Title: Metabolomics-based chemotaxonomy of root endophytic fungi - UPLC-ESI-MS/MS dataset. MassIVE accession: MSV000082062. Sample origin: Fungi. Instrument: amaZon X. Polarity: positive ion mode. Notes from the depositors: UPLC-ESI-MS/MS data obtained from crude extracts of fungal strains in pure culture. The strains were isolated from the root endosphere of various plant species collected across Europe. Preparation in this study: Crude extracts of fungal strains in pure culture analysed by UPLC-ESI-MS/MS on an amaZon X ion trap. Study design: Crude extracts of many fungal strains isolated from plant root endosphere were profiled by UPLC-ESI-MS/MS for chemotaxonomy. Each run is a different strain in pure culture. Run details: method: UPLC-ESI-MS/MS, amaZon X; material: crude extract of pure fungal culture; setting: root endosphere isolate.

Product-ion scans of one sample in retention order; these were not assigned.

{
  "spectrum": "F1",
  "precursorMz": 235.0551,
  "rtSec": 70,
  "peak_list": [[131.035,15],[147.991,19],[159.052,23],[163.132,29],[173.081,25],[175.040,20],[176.996,10],[189.096,100],[191.038,73],[191.994,15],[193.036,31],[204.039,50],[204.877,13],[205.107,11],[207.107,18],[215.060,16],[215.976,20],[217.087,91]]
}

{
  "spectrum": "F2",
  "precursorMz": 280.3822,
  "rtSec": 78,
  "peak_list": [[148.019,4],[149.014,5],[153.059,15],[180.046,100],[181.060,4],[182.063,18],[230.097,6],[252.124,4],[261.031,4],[262.006,3],[263.056,3]]
}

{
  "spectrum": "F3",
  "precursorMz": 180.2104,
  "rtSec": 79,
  "peak_list": [[120.046,30],[136.099,9],[137.116,12],[152.084,9],[152.898,11],[153.172,7],[159.930,100],[162.046,6],[163.897,13]]
}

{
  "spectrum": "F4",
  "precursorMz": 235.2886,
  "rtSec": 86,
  "peak_list": [[131.015,13],[135.108,15],[159.079,31],[162.030,12],[163.189,15],[173.117,19],[175.053,19],[188.043,16],[189.065,94],[191.050,81],[192.130,18],[193.075,21],[204.029,85],[205.016,20],[207.042,20],[216.000,78],[217.041,100],[218.045,23]]
}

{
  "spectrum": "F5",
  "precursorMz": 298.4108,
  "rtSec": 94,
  "peak_list": [[153.039,4],[180.029,62],[182.078,3],[279.168,11],[280.052,100],[281.029,3]]
}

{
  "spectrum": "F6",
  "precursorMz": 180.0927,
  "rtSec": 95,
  "peak_list": [[119.991,29],[135.991,23],[150.053,17],[153.107,38],[159.019,24],[159.892,71],[160.928,20],[161.870,48],[162.959,100],[166.021,13]]
}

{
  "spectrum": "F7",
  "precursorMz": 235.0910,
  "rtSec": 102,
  "peak_list": [[120.083,13],[130.992,15],[159.085,17],[163.131,12],[165.034,17],[173.027,38],[176.012,25],[185.137,11],[189.006,97],[191.089,79],[192.002,17],[193.015,26],[204.031,79],[212.004,9],[214.948,13],[216.034,67],[217.022,100],[218.957,8]]
}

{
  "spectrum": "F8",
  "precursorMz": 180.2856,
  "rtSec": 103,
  "peak_list": [[120.048,44],[123.952,90],[147.836,50],[148.150,72],[149.959,36],[153.117,75],[158.871,44],[159.933,70],[160.901,100],[177.991,68]]
}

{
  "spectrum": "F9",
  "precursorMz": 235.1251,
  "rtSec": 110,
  "peak_list": [[131.027,24],[148.986,9],[159.024,33],[164.991,13],[173.090,46],[175.196,15],[176.022,24],[177.068,15],[189.040,88],[191.056,50],[192.057,18],[193.080,22],[203.033,15],[204.017,13],[205.026,9],[206.997,9],[216.018,13],[217.088,100]]
}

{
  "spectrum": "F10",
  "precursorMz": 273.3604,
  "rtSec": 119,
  "peak_list": [[128.010,24],[146.948,11],[159.035,51],[160.171,11],[175.072,19],[186.106,15],[187.008,14],[188.046,18],[199.068,29],[200.073,25],[226.073,15],[226.912,19],[227.128,19],[229.049,14],[241.983,15],[245.074,92],[254.088,23],[255.094,100]]
}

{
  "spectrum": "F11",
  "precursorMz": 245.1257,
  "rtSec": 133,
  "peak_list": [[120.087,100],[129.963,13],[130.994,11],[135.038,34],[154.004,29],[181.022,16],[183.047,13],[188.195,8],[197.050,11],[201.074,17],[207.039,12],[212.054,10],[212.959,9],[215.059,14],[217.062,81],[225.065,16],[225.974,14],[226.998,11]]
}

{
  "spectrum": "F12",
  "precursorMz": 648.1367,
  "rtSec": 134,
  "peak_list": [[333.950,10],[334.939,15],[350.881,11],[361.918,11],[362.921,12],[363.967,12],[364.977,18],[391.908,100],[392.945,23],[413.097,10],[441.138,14],[489.079,11],[612.859,11],[613.087,11],[628.071,11],[629.015,26],[630.027,10],[630.260,16]]
}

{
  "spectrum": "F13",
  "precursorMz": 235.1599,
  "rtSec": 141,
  "peak_list": [[131.069,11],[137.077,8],[159.091,12],[163.046,20],[173.079,22],[174.944,10],[176.056,9],[189.078,100],[191.031,52],[191.180,9],[192.014,14],[193.083,26],[203.027,21],[205.039,19],[206.985,10],[215.935,9],[217.005,91],[218.015,10]]
}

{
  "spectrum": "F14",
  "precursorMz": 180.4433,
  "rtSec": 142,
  "peak_list": [[105.131,55],[119.103,55],[132.958,41],[136.990,59],[138.021,30],[147.041,35],[151.959,100],[153.128,90],[155.897,82],[158.865,24],[160.120,60],[162.043,44]]
}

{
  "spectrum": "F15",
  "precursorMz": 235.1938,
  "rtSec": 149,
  "peak_list": [[121.116,13],[131.030,19],[149.086,10],[159.048,21],[163.068,10],[165.018,11],[173.089,29],[174.045,8],[174.973,15],[189.004,88],[191.100,70],[192.088,12],[193.037,37],[205.022,13],[215.101,8],[215.943,23],[217.021,100],[217.954,8]]
}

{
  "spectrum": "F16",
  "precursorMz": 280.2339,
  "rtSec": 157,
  "peak_list": [[147.982,3],[150.051,5],[153.073,10],[154.150,3],[180.011,100],[182.110,7],[243.204,3],[248.087,6],[249.172,4],[252.078,3],[261.070,5],[262.989,24]]
}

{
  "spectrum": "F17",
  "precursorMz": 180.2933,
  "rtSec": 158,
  "peak_list": [[119.076,51],[119.965,30],[134.084,15],[135.978,31],[137.060,34],[137.991,19],[139.053,19],[148.044,32],[150.115,29],[153.007,37],[155.971,29],[158.959,22],[159.862,42],[160.050,26],[160.877,100],[162.141,23],[164.055,31],[176.053,16]]
}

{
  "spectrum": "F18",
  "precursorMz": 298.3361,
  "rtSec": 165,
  "peak_list": [[180.030,49],[182.062,4],[278.965,3],[280.033,100]]
}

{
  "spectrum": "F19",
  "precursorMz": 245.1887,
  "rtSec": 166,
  "peak_list": [[120.124,100],[135.006,39],[159.105,17],[172.073,13],[187.127,15],[197.016,32],[198.967,12],[199.969,37],[201.069,15],[202.907,12],[207.062,27],[208.055,11],[215.044,17],[217.074,65],[225.088,53],[225.947,20],[227.029,23],[229.242,17]]
}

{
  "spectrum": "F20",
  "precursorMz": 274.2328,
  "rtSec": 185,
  "peak_list": [[242.032,100],[242.988,10],[256.038,12]]
}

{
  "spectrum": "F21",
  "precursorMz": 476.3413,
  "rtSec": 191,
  "peak_list": [[411.032,24],[412.044,10],[428.047,53],[429.021,26],[430.062,6],[440.031,69],[441.025,18],[442.070,4],[446.005,11],[447.240,5],[448.288,4],[457.035,8],[458.021,46],[459.026,100],[460.024,18]]
}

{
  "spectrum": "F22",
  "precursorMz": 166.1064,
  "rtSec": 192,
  "peak_list": [[109.053,47],[113.959,31],[136.056,100],[148.178,69],[149.146,12],[153.959,38],[154.928,12]]
}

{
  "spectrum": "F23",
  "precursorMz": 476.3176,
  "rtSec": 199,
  "peak_list": [[242.138,23],[385.072,13],[410.996,20],[412.109,34],[413.037,16],[415.085,17],[428.031,26],[429.042,23],[440.002,65],[441.085,29],[442.057,16],[457.109,52],[458.035,96],[458.767,20],[459.016,100],[459.333,13],[460.005,35],[460.221,19]]
}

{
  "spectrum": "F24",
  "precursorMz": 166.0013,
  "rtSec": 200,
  "peak_list": [[109.145,20],[138.053,62],[146.018,100],[147.041,71]]
}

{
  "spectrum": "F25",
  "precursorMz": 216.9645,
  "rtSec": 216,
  "peak_list": [[100.116,39],[109.112,8],[117.053,17],[135.115,8],[147.113,8],[155.018,4],[161.106,100],[169.115,14],[172.929,70],[174.053,14],[188.981,90],[194.959,12],[196.905,30],[199.987,5]]
}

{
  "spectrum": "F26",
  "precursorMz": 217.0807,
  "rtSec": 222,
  "peak_list": [[111.018,37],[112.891,54],[117.085,37],[140.053,53],[142.991,45],[146.088,41],[147.018,43],[161.084,38],[169.114,46],[170.084,37],[170.947,63],[172.994,100],[185.834,55],[189.033,96],[196.988,91],[198.022,42],[205.866,76],[214.919,65]]
}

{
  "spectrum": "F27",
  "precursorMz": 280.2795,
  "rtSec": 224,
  "peak_list": [[137.001,6],[138.060,5],[147.973,6],[152.913,7],[180.034,100],[181.041,8],[182.039,15],[202.104,7],[230.071,7],[233.098,5],[234.052,5],[244.047,6],[246.964,6],[249.064,7],[252.138,5],[260.023,15],[261.048,17],[263.126,5]]
}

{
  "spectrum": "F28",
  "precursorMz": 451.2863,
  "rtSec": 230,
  "peak_list": [[189.016,15],[217.046,10],[315.775,7],[316.078,66],[317.044,8],[334.081,12],[344.063,30],[345.176,8],[391.020,7],[392.081,11],[393.023,7],[405.183,6],[410.148,6],[415.189,12],[432.110,18],[433.169,100],[434.116,29],[434.978,5]]
}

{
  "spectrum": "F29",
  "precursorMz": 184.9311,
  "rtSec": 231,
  "peak_list": [[137.167,30],[138.178,15],[140.898,44],[142.084,100],[150.897,11],[159.899,34],[160.866,17],[164.932,64]]
}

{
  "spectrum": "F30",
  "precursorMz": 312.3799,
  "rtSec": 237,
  "peak_list": [[117.081,6],[145.073,65],[146.045,5],[175.085,6],[177.024,100],[178.012,9],[188.014,59],[189.025,4],[206.052,4],[295.044,3]]
}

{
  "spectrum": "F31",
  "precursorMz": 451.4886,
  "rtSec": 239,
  "peak_list": [[316.060,27],[334.069,12],[343.714,16],[344.083,28],[352.077,11],[359.057,11],[372.092,11],[375.067,15],[390.037,12],[406.988,14],[409.115,18],[415.104,20],[416.118,14],[417.195,16],[432.173,43],[433.166,100],[434.142,50],[435.151,36]]
}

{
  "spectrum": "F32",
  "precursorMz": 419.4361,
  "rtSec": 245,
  "peak_list": [[165.001,6],[256.101,4],[274.095,19],[292.107,25],[293.060,3],[391.175,6],[401.130,100],[402.118,18]]
}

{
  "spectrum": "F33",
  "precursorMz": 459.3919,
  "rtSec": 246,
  "peak_list": [[168.096,3],[210.008,6],[240.030,31],[270.013,6],[295.979,14],[314.067,100],[315.076,13],[332.046,10],[341.959,3],[383.091,7],[412.073,7],[413.115,4],[431.928,4],[440.149,4],[441.157,11],[441.876,4],[442.159,4],[443.074,10]]
}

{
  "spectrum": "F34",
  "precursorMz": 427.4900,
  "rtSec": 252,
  "peak_list": [[201.109,98],[202.086,40],[227.063,100],[237.118,46],[239.104,39],[253.099,92],[263.090,38],[265.134,42],[271.144,70],[279.145,40],[282.087,48],[293.124,88],[300.123,66],[311.127,62],[312.118,56],[321.126,39],[365.211,60],[409.123,46]]
}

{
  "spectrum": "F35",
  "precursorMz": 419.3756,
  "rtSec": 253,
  "peak_list": [[165.058,9],[256.094,4],[274.072,30],[292.060,27],[391.181,9],[400.104,3],[401.105,100],[402.121,9]]
}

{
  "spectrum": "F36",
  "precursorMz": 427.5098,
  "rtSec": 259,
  "peak_list": [[201.099,69],[226.058,46],[227.084,100],[239.091,39],[253.057,53],[254.077,43],[271.102,53],[272.160,38],[281.088,38],[282.115,43],[293.084,52],[300.152,63],[303.159,38],[311.099,39],[312.139,48],[339.180,42],[391.054,42],[409.145,64]]
}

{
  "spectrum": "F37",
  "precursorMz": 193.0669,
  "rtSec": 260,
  "peak_list": [[125.053,32],[132.932,24],[133.118,100],[158.900,27],[163.084,71],[163.990,16],[167.928,23],[175.115,79],[176.897,39]]
}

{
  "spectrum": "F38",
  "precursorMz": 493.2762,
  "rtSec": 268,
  "peak_list": [[231.030,15],[249.045,8],[259.038,27],[344.126,14],[348.120,4],[357.672,7],[358.107,98],[359.103,9],[376.084,9],[404.077,36],[404.931,4],[447.156,5],[459.093,6],[473.112,12],[474.147,13],[475.187,100],[476.156,27],[477.177,7]]
}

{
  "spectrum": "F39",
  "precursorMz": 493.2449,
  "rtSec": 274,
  "peak_list": [[152.957,6],[229.130,6],[231.043,20],[259.086,17],[344.101,14],[357.149,5],[358.115,100],[359.065,15],[376.102,10],[403.790,6],[404.107,24],[432.969,8],[448.121,5],[456.183,5],[458.053,5],[474.196,20],[475.187,94],[476.115,27]]
}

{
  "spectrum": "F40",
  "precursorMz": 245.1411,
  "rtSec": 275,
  "peak_list": [[120.088,100],[131.104,5],[153.954,4],[161.064,4],[173.002,8],[175.048,4],[181.023,10],[182.159,5],[182.988,17],[199.049,8],[200.017,3],[203.147,3],[215.193,4],[217.049,95],[224.976,10],[226.032,6],[226.982,7],[227.133,3]]
}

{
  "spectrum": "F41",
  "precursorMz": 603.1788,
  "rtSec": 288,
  "peak_list": [[313.049,100],[314.043,20],[431.110,8],[460.112,8],[505.037,8],[513.091,7],[542.123,10],[544.130,8],[556.160,7],[559.220,10],[566.050,9],[567.156,11],[568.201,11],[583.223,9],[584.082,31],[585.087,38],[586.058,28],[587.172,8]]
}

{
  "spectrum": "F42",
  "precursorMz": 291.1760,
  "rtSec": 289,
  "peak_list": [[191.069,4],[205.020,5],[229.076,5],[245.053,5],[247.882,4],[253.079,4],[259.006,100],[260.038,8],[261.045,3],[271.028,15],[271.230,5],[272.066,14],[273.057,33]]
}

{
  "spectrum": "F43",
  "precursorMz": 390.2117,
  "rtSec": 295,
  "peak_list": [[242.036,14],[242.990,15],[274.047,35],[275.000,14],[345.108,17],[347.047,28],[348.966,22],[353.165,19],[356.090,83],[357.153,26],[358.104,14],[362.094,26],[370.053,21],[370.240,13],[371.090,100],[372.117,65],[373.032,27],[388.082,20]]
}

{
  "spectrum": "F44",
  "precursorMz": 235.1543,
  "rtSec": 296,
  "peak_list": [[101.037,53],[147.166,6],[159.020,8],[161.100,6],[165.063,7],[173.047,8],[177.075,6],[186.962,7],[189.061,14],[191.033,100],[199.077,12],[203.022,6],[205.001,9],[207.134,7],[215.008,35],[215.992,8],[217.024,34],[220.122,6]]
}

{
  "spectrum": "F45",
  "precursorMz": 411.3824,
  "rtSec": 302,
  "peak_list": [[225.092,27],[227.054,30],[235.133,36],[237.057,57],[239.146,42],[261.198,28],[265.107,60],[271.138,73],[273.120,32],[279.138,39],[283.110,94],[299.192,53],[301.129,34],[313.126,82],[351.147,30],[383.236,41],[393.119,100],[394.138,30]]
}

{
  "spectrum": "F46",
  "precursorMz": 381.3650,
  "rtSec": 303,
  "peak_list": [[136.047,68],[157.091,100],[227.066,63],[247.083,68],[248.110,39],[253.091,48],[259.103,35],[268.032,36],[273.130,33],[275.161,44],[277.082,74],[285.157,52],[293.159,43],[303.079,62],[335.099,41],[353.157,43],[361.974,73],[363.176,98]]
}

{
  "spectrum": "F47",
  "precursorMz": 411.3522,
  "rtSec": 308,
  "peak_list": [[245.089,24],[261.086,40],[271.052,51],[277.138,37],[283.070,55],[289.092,24],[299.081,27],[305.200,25],[323.156,24],[351.101,25],[357.127,26],[367.046,29],[375.180,32],[382.090,25],[392.123,98],[393.140,100],[394.175,69],[395.177,23]]
}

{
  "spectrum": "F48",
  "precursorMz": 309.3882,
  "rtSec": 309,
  "peak_list": [[123.089,48],[124.101,3],[141.066,40],[142.034,4],[151.021,40],[159.051,63],[160.140,4],[169.021,100],[169.980,4],[192.998,4],[194.955,7],[220.976,8],[249.044,9],[263.029,3],[273.112,12],[291.036,72],[292.078,9]]
}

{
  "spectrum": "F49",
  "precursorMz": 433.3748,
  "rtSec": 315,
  "peak_list": [[195.181,35],[196.154,5],[223.098,100],[224.123,11],[251.029,42],[252.085,6],[397.196,10],[415.162,29],[416.159,4]]
}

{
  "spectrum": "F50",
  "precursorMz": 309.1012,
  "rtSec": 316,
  "peak_list": [[242.994,9],[276.934,100],[277.966,16],[278.977,19],[289.027,6],[291.086,9]]
}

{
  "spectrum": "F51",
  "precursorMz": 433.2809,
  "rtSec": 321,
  "peak_list": [[141.070,25],[195.117,49],[223.070,100],[224.075,18],[251.095,52],[319.170,8],[381.203,14],[386.133,10],[390.096,11],[396.128,15],[397.118,26],[399.184,12],[401.120,21],[413.155,17],[414.157,35],[415.141,70],[416.151,22],[417.051,13]]
}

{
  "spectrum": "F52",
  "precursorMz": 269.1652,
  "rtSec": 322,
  "peak_list": [[111.054,7],[141.060,31],[165.048,17],[174.119,7],[175.091,14],[177.068,8],[179.091,11],[181.037,8],[191.103,6],[195.101,7],[205.069,5],[207.059,57],[209.080,59],[219.042,20],[225.085,44],[233.046,29],[249.019,7],[251.077,100]]
}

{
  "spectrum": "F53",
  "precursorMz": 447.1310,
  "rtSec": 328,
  "peak_list": [[209.154,31],[210.156,3],[237.118,100],[238.127,14],[243.112,6],[265.063,29],[266.216,5],[409.165,3],[411.097,5],[427.184,6],[428.137,4],[429.142,11],[430.112,3]]
}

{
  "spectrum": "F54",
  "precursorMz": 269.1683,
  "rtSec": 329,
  "peak_list": [[139.078,8],[141.142,14],[173.036,8],[179.082,17],[180.949,8],[191.117,17],[205.150,17],[207.031,19],[209.041,30],[219.016,11],[221.112,8],[223.114,16],[225.099,24],[233.106,56],[241.043,7],[249.105,39],[250.087,9],[251.072,100]]
}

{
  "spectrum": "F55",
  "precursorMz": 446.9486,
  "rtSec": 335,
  "peak_list": [[155.075,17],[209.140,17],[237.124,69],[243.121,12],[261.120,8],[265.132,15],[291.060,9],[349.144,8],[367.202,8],[381.159,7],[399.188,8],[409.148,40],[410.181,14],[411.166,10],[427.167,100],[428.116,72],[429.150,29],[445.133,12]]
}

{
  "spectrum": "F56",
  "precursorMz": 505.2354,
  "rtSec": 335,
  "peak_list": [[267.130,31],[268.153,5],[295.138,100],[296.145,12],[323.115,25],[324.127,6],[325.106,4],[352.019,4],[469.157,8],[486.081,7],[487.167,31]]
}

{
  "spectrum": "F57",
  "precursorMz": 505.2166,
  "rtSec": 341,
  "peak_list": [[267.151,31],[268.163,6],[295.139,100],[296.094,20],[323.094,35],[324.095,5],[358.100,9],[469.170,5],[475.160,3],[485.156,4],[487.174,11],[488.209,11]]
}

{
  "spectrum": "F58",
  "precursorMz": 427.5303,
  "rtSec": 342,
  "peak_list": [[195.023,15],[243.127,11],[261.086,10],[266.970,7],[285.050,8],[287.157,9],[315.146,9],[363.064,6],[369.087,7],[381.198,12],[383.176,8],[391.157,22],[393.223,6],[399.254,7],[408.107,8],[409.156,69],[410.157,18],[411.114,100]]
}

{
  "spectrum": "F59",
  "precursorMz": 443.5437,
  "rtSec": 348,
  "peak_list": [[247.118,5],[303.083,6],[319.112,6],[329.100,7],[347.115,8],[379.177,4],[383.143,5],[397.145,6],[407.096,10],[408.764,4],[409.095,18],[410.063,5],[424.107,6],[425.175,33],[426.184,9],[426.728,5],[427.114,100],[428.059,8]]
}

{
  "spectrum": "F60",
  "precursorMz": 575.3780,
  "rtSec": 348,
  "peak_list": [[222.147,10],[245.037,5],[273.198,7],[299.080,100],[300.106,29],[301.215,9],[374.125,6],[417.036,5],[434.147,6],[496.991,5],[510.221,6],[532.001,7],[540.208,7],[554.647,9],[556.056,26],[557.070,36],[558.224,14],[559.189,8]]
}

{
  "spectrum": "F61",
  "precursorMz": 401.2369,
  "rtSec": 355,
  "peak_list": [[189.103,8],[199.124,9],[201.180,10],[213.145,9],[217.136,17],[231.150,11],[235.101,10],[271.141,8],[309.205,8],[319.143,8],[337.209,16],[341.250,8],[347.200,14],[355.191,16],[365.209,52],[366.222,17],[383.203,100],[384.247,25]]
}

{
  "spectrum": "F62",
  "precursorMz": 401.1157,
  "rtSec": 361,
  "peak_list": [[217.101,33],[231.165,13],[259.114,15],[275.000,41],[321.140,13],[335.225,14],[337.229,25],[339.135,21],[347.109,13],[353.135,16],[355.232,18],[363.224,28],[365.222,65],[381.163,89],[382.122,28],[383.091,100],[383.268,19],[384.237,19]]
}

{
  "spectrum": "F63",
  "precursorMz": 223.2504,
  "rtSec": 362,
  "peak_list": [[113.082,21],[118.999,21],[135.991,11],[145.095,20],[161.155,18],[164.178,22],[165.015,15],[175.080,27],[177.096,19],[178.158,23],[181.031,100],[183.805,15],[191.107,18],[193.084,14],[193.990,47],[203.991,27],[205.025,39],[207.126,15]]
}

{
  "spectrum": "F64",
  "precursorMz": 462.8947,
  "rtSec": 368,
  "peak_list": [[309.047,11],[318.021,10],[323.147,19],[336.016,42],[341.121,13],[365.158,13],[379.204,14],[383.096,15],[403.120,18],[409.124,10],[425.161,23],[426.198,12],[427.125,14],[436.107,18],[443.142,100],[444.142,22],[445.134,56],[446.176,11]]
}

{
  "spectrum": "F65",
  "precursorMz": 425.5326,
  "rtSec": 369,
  "peak_list": [[243.129,9],[281.101,12],[297.098,46],[298.116,13],[299.163,12],[319.149,11],[347.090,32],[353.169,11],[361.152,27],[362.126,11],[365.148,19],[371.143,13],[389.142,59],[390.111,15],[406.164,42],[407.153,100],[408.168,26],[409.156,10]]
}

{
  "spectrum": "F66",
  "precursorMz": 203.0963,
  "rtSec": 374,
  "peak_list": [[119.084,58],[120.991,75],[134.054,92],[145.053,50],[157.083,65],[159.043,85],[159.863,22],[165.026,59],[173.040,5],[177.927,21],[182.869,63],[184.085,9],[187.022,100]]
}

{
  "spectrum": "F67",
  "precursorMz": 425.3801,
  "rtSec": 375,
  "peak_list": [[297.111,31],[298.108,13],[299.143,9],[311.076,8],[319.107,15],[337.090,9],[347.152,23],[361.114,20],[363.230,12],[365.160,12],[371.149,20],[379.164,9],[389.134,38],[390.174,8],[406.150,26],[407.151,100],[408.140,23],[409.137,14]]
}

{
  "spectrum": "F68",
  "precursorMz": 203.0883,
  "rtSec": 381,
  "peak_list": [[115.115,12],[133.115,10],[157.021,11],[159.053,18],[173.039,100],[173.928,16],[183.081,80]]
}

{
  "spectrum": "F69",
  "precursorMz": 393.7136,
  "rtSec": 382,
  "peak_list": [[149.040,9],[235.083,7],[271.107,17],[287.193,12],[305.181,11],[315.134,15],[329.168,8],[331.165,8],[333.154,48],[334.148,11],[347.156,31],[349.179,9],[351.108,10],[357.095,20],[365.219,9],[375.158,100],[376.153,26],[377.117,9]]
}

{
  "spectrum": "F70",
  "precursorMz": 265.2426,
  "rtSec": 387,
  "peak_list": [[139.028,13],[175.011,3],[177.103,6],[191.058,4],[203.061,100],[204.037,8],[219.078,7],[247.055,75],[248.013,9]]
}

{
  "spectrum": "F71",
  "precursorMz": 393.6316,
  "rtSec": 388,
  "peak_list": [[149.033,9],[255.101,15],[271.105,14],[281.131,11],[287.102,9],[289.099,11],[305.114,9],[317.102,14],[333.150,33],[347.208,18],[348.127,15],[351.145,18],[357.142,13],[359.168,9],[365.179,9],[375.152,100],[376.180,22],[377.176,9]]
}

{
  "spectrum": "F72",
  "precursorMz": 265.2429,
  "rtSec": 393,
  "peak_list": [[139.034,18],[175.160,3],[177.070,8],[191.054,5],[203.083,100],[204.145,4],[207.074,3],[217.250,3],[219.040,8],[245.083,10],[247.055,78],[248.032,6]]
}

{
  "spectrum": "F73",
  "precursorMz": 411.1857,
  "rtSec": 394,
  "peak_list": [[227.164,26],[243.130,18],[271.125,25],[272.098,10],[273.131,10],[289.129,9],[305.067,14],[333.174,13],[347.196,22],[349.183,19],[351.156,22],[353.171,10],[365.131,23],[375.151,45],[391.153,55],[392.125,17],[393.133,100],[394.146,21]]
}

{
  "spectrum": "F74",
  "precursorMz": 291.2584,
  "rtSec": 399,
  "peak_list": [[123.091,55],[151.085,10],[166.994,13],[169.028,13],[177.047,5],[193.015,65],[194.003,5],[194.980,52],[204.989,10],[213.049,18],[220.970,14],[227.023,9],[229.027,7],[231.043,16],[245.066,14],[255.082,15],[273.042,100],[274.008,10]]
}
